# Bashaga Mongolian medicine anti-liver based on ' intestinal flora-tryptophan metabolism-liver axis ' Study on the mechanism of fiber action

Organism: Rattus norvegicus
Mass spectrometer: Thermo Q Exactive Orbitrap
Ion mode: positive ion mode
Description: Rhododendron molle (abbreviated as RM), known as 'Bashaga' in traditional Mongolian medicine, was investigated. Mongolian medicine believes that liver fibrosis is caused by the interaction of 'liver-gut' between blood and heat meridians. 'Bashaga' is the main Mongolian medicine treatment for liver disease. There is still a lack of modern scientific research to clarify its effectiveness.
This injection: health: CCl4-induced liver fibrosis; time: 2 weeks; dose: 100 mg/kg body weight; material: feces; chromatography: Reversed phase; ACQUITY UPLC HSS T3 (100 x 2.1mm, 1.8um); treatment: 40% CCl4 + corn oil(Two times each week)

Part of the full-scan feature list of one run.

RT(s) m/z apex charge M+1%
507 450.330 6.9e5 - -
507 377.268 5.3e5 - -
507 267.232 4.3e5 - -
509 441.300 2.4e6 1 35
509 373.274 1.3e6 - -
509 396.332 9.8e5 - -
509 471.345 6.6e5 - -
509 401.287 3.3e5 - -
509 459.310 3.1e5 - -
511 330.264 2.6e6 1 19
511 341.284 1.6e6 - -
511 335.279 1.1e6 - -
511 291.253 6.2e5 - -
511 499.340 5.4e5 - -
511 413.266 5.2e5 - -
511 197.154 5.0e5 - -
511 312.253 4.6e5 - -
511 323.272 4.5e5 - -
511 313.235 4.4e5 - -
511 457.293 4.4e5 - -
511 211.169 4.0e5 - -
511 151.112 3.5e5 - -
511 352.306 3.1e5 - -
511 153.127 3.1e5 - -
511 199.169 2.9e5 - -
511 504.338 1.9e5 - -
513 355.178 2.8e6 - -
513 351.250 1.8e6 - -
513 464.314 1.6e6 - -
513 357.173 9.7e5 - -
513 396.204 9.5e5 - -
513 469.330 8.2e5 1 30
513 322.274 7.0e5 - -
513 353.177 6.4e5 - -
513 453.336 5.7e5 - -
513 394.203 4.7e5 - -
513 586.415 4.0e5 - -
513 165.127 4.0e5 - -
513 112.520 3.9e5 - -
513 417.300 3.9e5 - -
513 385.310 3.8e5 - -
513 195.138 3.8e5 - -
513 185.154 3.7e5 - -
513 111.117 3.7e5 - -
513 181.159 3.5e5 - -
513 398.200 3.5e5 - -
513 183.138 3.4e5 - -
513 225.185 3.4e5 - -
513 221.226 3.1e5 - -
513 169.122 3.1e5 - -
513 435.326 2.9e5 - -
513 167.143 2.7e5 - -
513 394.181 2.7e5 - -
513 237.185 2.3e5 - -
513 139.112 2.1e5 - -
515 423.362 2.0e6 1 39
515 453.357 5.7e5 - -
515 314.287 4.0e5 - -
515 383.367 2.7e5 - -
515 367.263 2.2e5 - -
517 391.320 1.7e6 1 27
517 311.258 9.0e5 1 20
517 481.293 7.4e5 1 39
517 431.313 5.3e5 - -
517 542.389 4.9e5 - -
517 717.395 3.7e5 1 55
517 514.385 3.5e5 - -
517 373.310 3.1e5 - -
517 163.075 2.3e5 - -
520 265.252 2.0e6 - -
520 501.355 1.4e6 1 41
520 247.242 1.4e6 - -
520 301.274 1.3e6 - -
520 283.263 1.3e6 - -
520 499.376 9.6e5 - -
520 313.273 6.5e5 - -
520 375.289 6.3e5 - -
520 601.332 3.6e5 - -
520 456.404 3.3e5 - -
520 203.106 3.2e5 - -
520 451.322 2.7e5 - -
522 453.319 2.0e6 - -
522 484.342 1.8e6 1 32
522 379.293 6.2e5 - -
522 225.091 4.7e5 - -
522 357.312 3.2e5 - -
524 371.294 1.8e6 1 21
524 391.335 1.7e6 1 26
524 355.263 1.0e6 1 28
524 498.363 9.9e5 - -
524 312.687 7.9e5 - -
524 245.190 7.6e5 - -
524 349.154 6.6e5 - -
524 146.060 6.2e5 - -
524 313.252 5.9e5 - -
524 391.284 5.9e5 - -
524 468.308 5.2e5 - -
524 510.355 5.2e5 - -
524 422.326 5.2e5 - -
524 649.465 5.0e5 1 47
